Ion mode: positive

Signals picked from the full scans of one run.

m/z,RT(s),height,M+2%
519.466,1047,3.3e1,-
729.633,1047,3.3e1,-
780.719,1047,1.8e1,-
661.644,1048,5.8e1,-
691.693,1048,5.2e1,-
749.571,1048,1.4e1,-
672.637,1048,5.9e1,-
577.550,1048,5.3e1,-
671.631,1048,5.2e1,-
695.643,1048,3.6e1,-
504.441,1048,2.6e1,-
560.519,1049,6.1e1,-
521.484,1049,3.7e1,-
756.699,1049,3.4e1,-
713.665,1049,2.6e1,-
563.528,1049,4.3e1,-
570.483,1049,4.2e1,-
699.639,1049,3.9e1,-
737.734,1049,2.1e1,-
766.744,1049,1.9e1,-
461.404,1049,1.6e1,-
614.558,1050,6.3e1,-
548.527,1050,6.1e1,-
718.702,1050,6.0e1,-
520.495,1050,4.4e1,-
685.448,1050,3.2e1,-
380.341,1050,2.9e1,-
466.431,1050,2.2e1,-
136.026,1050,1.6e1,-
716.692,1050,4.9e1,-
557.475,1050,4.6e1,-
544.497,1050,3.4e1,-
217.110,1050,3.3e1,-
661.484,1050,3.0e1,-
452.424,1050,2.9e1,-
484.495,1050,2.7e1,-
733.732,1050,2.7e1,-
662.495,1050,2.5e1,-
547.509,1051,4.8e1,-
627.565,1051,4.4e1,-
545.489,1051,3.5e1,-
699.656,1051,3.0e1,-
581.580,1051,6.3e1,-
628.583,1051,5.9e1,-
706.711,1051,5.0e1,-
640.583,1051,4.6e1,-
102.091,1051,2.9e1,-
731.736,1051,2.5e1,-
526.539,1052,5.9e1,-
560.527,1052,5.7e1,-
577.560,1052,5.4e1,-
615.570,1052,5.4e1,-
553.566,1052,4.1e1,-
524.519,1052,6.1e1,-
510.505,1052,5.0e1,-
535.501,1052,4.7e1,-
506.479,1052,3.7e1,-
482.450,1052,3.6e1,-
532.486,1052,3.6e1,-
758.714,1052,2.5e1,-
464.411,1052,2.4e1,-
631.592,1053,6.0e1,-
571.498,1053,5.4e1,-
611.632,1053,5.3e1,-
534.501,1053,5.3e1,-
522.507,1053,5.3e1,-
586.537,1053,5.2e1,-
657.616,1053,5.0e1,-
521.483,1053,3.1e1,-
655.603,1053,3.0e1,-
569.592,1053,3.0e1,-
406.343,1053,2.8e1,-
747.593,1053,2.6e1,-
491.445,1053,2.2e1,-
447.377,1053,1.5e1,-
551.538,1053,5.1e1,-
600.548,1053,4.6e1,-
535.510,1053,4.6e1,-
768.718,1053,3.0e1,-
509.494,1053,2.9e1,-
528.427,1053,2.3e1,-
124.089,1053,1.7e1,-
504.458,1053,1.7e1,-
603.559,1054,6.3e1,-
519.470,1054,2.9e1,-
541.557,1054,2.6e1,-
393.306,1054,2.2e1,-
425.376,1054,1.6e1,-
704.682,1054,5.5e1,-
357.274,1054,4.6e1,-
665.693,1054,3.6e1,-
575.421,1054,2.0e1,-
415.305,1054,2.0e1,-
621.447,1054,1.9e1,-
261.132,1054,1.6e1,-
536.527,1055,6.2e1,-
682.653,1055,5.3e1,-
543.479,1055,2.8e1,-
518.480,1055,2.8e1,-
406.332,1055,2.7e1,-
